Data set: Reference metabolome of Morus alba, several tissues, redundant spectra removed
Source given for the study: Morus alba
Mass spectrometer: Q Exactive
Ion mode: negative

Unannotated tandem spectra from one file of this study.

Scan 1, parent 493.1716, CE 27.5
# mass/charge,rel. int.
493.1709,28
331.1187,50
199.0758,100
151.0392,71
149.0235,12
137.0236,11
135.0443,15
125.0235,11
109.0286,11
59.0125,16

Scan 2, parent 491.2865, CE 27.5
# mass/charge,rel. int.
491.2859,100
449.2751,22
431.2648,21
287.2228,6
113.0232,6
101.0232,13
85.0282,10
73.0282,7
71.0125,17
59.0125,46

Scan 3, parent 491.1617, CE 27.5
# mass/charge,rel. int.
149.0446,100
89.0232,23
78.9578,7
73.0282,5
71.0125,7

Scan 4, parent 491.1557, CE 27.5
# mass/charge,rel. int.
431.2627,4
227.0708,29
71.0125,5
59.0125,100

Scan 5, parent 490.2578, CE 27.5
# mass/charge,rel. int.
490.2569,35
294.2156,9
293.2123,100
223.1333,7
195.1378,7
191.0555,14
152.9949,7
140.0107,6
78.9578,37
59.0126,11

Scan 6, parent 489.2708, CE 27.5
# mass/charge,rel. int.
447.2602,5
429.2492,13
285.0403,4
59.0125,100

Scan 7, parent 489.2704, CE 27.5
# mass/charge,rel. int.
285.0390,40
284.0324,46
255.0295,30
191.0550,17
173.0449,100
135.0445,17
93.0335,89
78.9579,47
71.0125,20
59.0126,50

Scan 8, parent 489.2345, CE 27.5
# mass/charge,rel. int.
285.0404,5
59.0125,100

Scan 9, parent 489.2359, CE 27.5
# mass/charge,rel. int.
59.0125,100

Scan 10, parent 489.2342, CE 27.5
# mass/charge,rel. int.
59.0125,100

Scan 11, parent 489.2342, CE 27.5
# mass/charge,rel. int.
59.0125,100

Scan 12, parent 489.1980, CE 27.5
# mass/charge,rel. int.
429.1725,4
191.0554,4
120.9954,5
101.0232,5
71.0126,5
59.0125,100

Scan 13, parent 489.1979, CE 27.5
# mass/charge,rel. int.
489.1989,81
161.0447,23
149.0446,41
113.0233,19
101.0232,55
99.0076,27
89.0232,77
73.0282,21
71.0125,72
59.0125,100

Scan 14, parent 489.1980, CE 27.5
# mass/charge,rel. int.
430.1796,8
429.1761,67
399.1657,16
113.0233,10
101.0232,17
89.0231,15
85.0282,8
73.0282,8
71.0125,23
59.0125,100

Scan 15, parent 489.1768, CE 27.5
# mass/charge,rel. int.
267.1026,63
161.0598,50
147.0443,30
119.0492,100
101.0232,32
93.0333,22
83.0126,11
73.0282,44
71.0125,24
59.0125,57

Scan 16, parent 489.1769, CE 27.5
# mass/charge,rel. int.
267.1027,66
161.0599,50
147.0443,29
119.0492,100
101.0233,30
93.0334,23
83.0126,11
73.0282,42
71.0126,25
59.0126,63

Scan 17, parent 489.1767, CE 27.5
# mass/charge,rel. int.
285.1132,49
285.0413,13
179.0707,13
165.0549,85
161.0600,45
147.0442,19
135.0442,21
119.0492,100
93.0334,12
59.0125,17

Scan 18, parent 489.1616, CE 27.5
# mass/charge,rel. int.
255.0297,6
183.0655,100
168.0420,30
153.0549,7
153.0183,16
125.0235,13
101.0232,11
99.0439,26
59.0124,14
57.0332,51

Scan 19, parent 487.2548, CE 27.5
# mass/charge,rel. int.
385.2230,10
325.1435,4
219.1018,6
191.0552,4
101.0233,4
93.0334,6
78.9577,10
71.0126,7
59.0125,100

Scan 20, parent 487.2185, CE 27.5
# mass/charge,rel. int.
59.0125,100

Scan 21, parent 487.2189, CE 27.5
# mass/charge,rel. int.
205.1231,7
101.0233,4
73.0282,4
71.0125,5
59.0125,100

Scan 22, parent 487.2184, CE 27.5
# mass/charge,rel. int.
427.1978,6
367.1764,16
205.1229,10
153.0911,19
152.0833,8
113.0232,6
101.0232,6
73.0282,5
71.0126,10
59.0125,100

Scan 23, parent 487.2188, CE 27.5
# mass/charge,rel. int.
443.1924,16
223.1336,27
165.0914,5
153.0914,4
101.0233,6
73.0282,5
71.0125,9
59.0125,100

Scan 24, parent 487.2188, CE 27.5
# mass/charge,rel. int.
443.1924,16
223.1336,27
165.0914,5
153.0914,4
101.0233,6
73.0282,5
71.0125,9
59.0125,100

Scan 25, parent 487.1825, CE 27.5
# mass/charge,rel. int.
444.1959,7
443.1921,53
401.1819,10
223.1333,16
113.0234,9
101.0232,17
89.0231,7
73.0282,12
71.0126,20
59.0125,100

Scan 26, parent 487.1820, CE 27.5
# mass/charge,rel. int.
444.1951,14
443.1918,100
401.1817,22
177.1270,7
113.0234,16
101.0232,24
85.0284,17
73.0280,17
71.0125,28
59.0126,81

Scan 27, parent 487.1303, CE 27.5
# mass/charge,rel. int.
342.1117,54
341.1116,50
146.0451,68
145.0604,90
145.0135,67
144.0658,100
101.0232,46
89.0231,34
71.0125,39
59.0126,36

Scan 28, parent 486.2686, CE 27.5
# mass/charge,rel. int.
486.2689,9
338.2204,15
337.2173,100
88.0392,61

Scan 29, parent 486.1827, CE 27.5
# mass/charge,rel. int.
341.1089,67
179.0555,16
144.0657,100
126.0551,7
119.0340,11
113.0233,9
101.0232,16
89.0232,31
71.0126,25
59.0126,30

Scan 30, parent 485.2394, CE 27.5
# mass/charge,rel. int.
59.0125,100

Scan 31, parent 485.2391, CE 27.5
# mass/charge,rel. int.
59.0125,100

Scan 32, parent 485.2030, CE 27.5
# mass/charge,rel. int.
59.0125,100

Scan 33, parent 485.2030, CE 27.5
# mass/charge,rel. int.
443.1903,11
323.1278,7
263.1651,8
149.0962,100
119.0491,7
113.0232,7
101.0231,9
73.0282,9
71.0126,12
59.0125,46

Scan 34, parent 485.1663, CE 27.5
# mass/charge,rel. int.
191.0553,9
179.0706,100
173.0449,10
161.0599,51
146.0364,87
125.0234,20
101.0233,10
99.0440,39
59.0125,9
57.0332,56

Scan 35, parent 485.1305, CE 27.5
# mass/charge,rel. int.
467.1556,32
263.1288,58
219.0659,75
191.0555,57
173.0447,63
134.0364,30
93.0334,43
73.0282,35
71.0125,39
59.0125,100

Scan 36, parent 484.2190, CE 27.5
# mass/charge,rel. int.
191.0554,34
173.0445,16
152.0106,12
109.0286,10
108.0206,14
98.0235,100
96.9683,16
96.9589,19
93.0333,10
59.0125,14

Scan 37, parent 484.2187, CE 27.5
# mass/charge,rel. int.
249.1128,56
205.0864,45
191.0554,87
177.0913,34
176.0471,30
173.0447,50
98.0236,100
93.0333,31
71.0125,25
59.0125,41

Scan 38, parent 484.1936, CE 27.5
# mass/charge,rel. int.
214.0982,24
191.0555,24
188.0822,100
173.0448,20
145.0762,62
119.0338,19
101.0232,28
89.0232,41
71.0125,37
59.0125,60

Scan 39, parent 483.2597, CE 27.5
# mass/charge,rel. int.
309.2070,10
191.0553,33
173.0082,9
111.0076,100
87.0075,12
85.0282,4
59.0125,19

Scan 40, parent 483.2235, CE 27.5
# mass/charge,rel. int.
293.2124,25
275.2014,17
173.0082,11
171.1015,10
135.0289,17
111.0077,100
87.0075,9
75.0074,15
59.0126,6
57.0332,4

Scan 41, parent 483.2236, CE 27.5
# mass/charge,rel. int.
173.0083,8
111.0076,100
87.0075,9

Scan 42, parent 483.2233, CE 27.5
# mass/charge,rel. int.
294.2148,10
293.2122,100
276.2052,8
275.2015,89
171.1019,57
135.0289,68
121.1014,18
89.0232,5
75.0075,71
59.0125,13

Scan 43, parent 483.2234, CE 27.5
# mass/charge,rel. int.
483.2223,6
173.0083,9
111.0077,100
87.0075,19
59.0125,38

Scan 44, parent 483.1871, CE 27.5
# mass/charge,rel. int.
121.0285,8
59.0125,100

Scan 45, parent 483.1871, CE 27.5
# mass/charge,rel. int.
121.0285,8
59.0125,100

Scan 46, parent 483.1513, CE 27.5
# mass/charge,rel. int.
191.0555,5
71.0125,4
59.0125,100

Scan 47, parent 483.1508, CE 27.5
# mass/charge,rel. int.
135.0441,8
59.0125,100

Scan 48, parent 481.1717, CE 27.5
# mass/charge,rel. int.
481.1713,17
307.1187,9
191.0555,7
173.0447,100
134.0363,20
111.0441,11
93.0333,70
87.0075,11
71.0126,6
67.0176,11

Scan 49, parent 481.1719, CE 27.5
# mass/charge,rel. int.
481.1708,17
449.1449,41
178.0264,9
173.0447,61
134.0364,9
111.0440,16
93.0334,100
87.0075,20
67.0176,15
59.0125,7

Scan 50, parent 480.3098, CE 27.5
# mass/charge,rel. int.
421.1906,15
407.2758,13
406.2726,100
389.1648,13
317.1888,12
168.0423,16
78.9578,96
59.0125,37

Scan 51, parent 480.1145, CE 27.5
# mass/charge,rel. int.
480.1148,39
315.0721,100
191.0554,19
164.0343,13
153.0184,34
152.0105,79
109.0285,31
108.0205,63
71.0126,12
59.0125,18

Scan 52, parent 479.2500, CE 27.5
# mass/charge,rel. int.
479.2509,86
461.2393,5
419.2281,4
191.0557,6
113.0234,5
101.0232,12
85.0283,8
73.0282,5
71.0126,14
59.0125,100

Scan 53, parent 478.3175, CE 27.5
# mass/charge,rel. int.
478.3175,100
448.3186,12
191.0705,5
185.0209,8
180.0295,76
152.0340,11
151.0391,28
110.9840,4
93.0334,5
78.9578,5

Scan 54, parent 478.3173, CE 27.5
# mass/charge,rel. int.
478.3174,100
180.0294,41
152.0344,5
150.0313,12
134.0238,15
110.0239,5
109.0284,10
65.9972,10
64.0180,9
50.0023,5

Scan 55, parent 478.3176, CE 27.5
# mass/charge,rel. int.
478.3171,100
180.0294,36
151.0393,3
150.0314,13
134.0236,12
110.0236,3
109.0283,9
65.9972,8
64.0179,7
50.0023,6

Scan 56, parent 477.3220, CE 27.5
# mass/charge,rel. int.
477.3212,14
277.2172,30
217.1076,69
199.0968,42
171.1016,17
156.1100,5
155.1068,100
137.0963,9

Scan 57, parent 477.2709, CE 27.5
# mass/charge,rel. int.
417.2496,23
161.0447,9
135.0441,10
113.0234,10
101.0232,15
89.0232,9
85.0283,9
73.0281,9
71.0125,20
59.0125,100

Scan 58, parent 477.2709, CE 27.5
# mass/charge,rel. int.
417.2496,23
161.0447,9
135.0441,10
113.0234,10
101.0232,15
89.0232,9
85.0283,9
73.0281,9
71.0125,20
59.0125,100

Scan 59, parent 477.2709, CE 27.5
# mass/charge,rel. int.
417.2496,23
161.0447,9
135.0441,10
113.0234,10
101.0232,15
89.0232,9
85.0283,9
73.0281,9
71.0125,20
59.0125,100

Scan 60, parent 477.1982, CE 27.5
# mass/charge,rel. int.
477.1935,100
272.0325,16
241.1079,8
197.1177,98
179.1069,8
101.0232,12
89.0232,9
73.0282,9
71.0126,13
59.0125,35
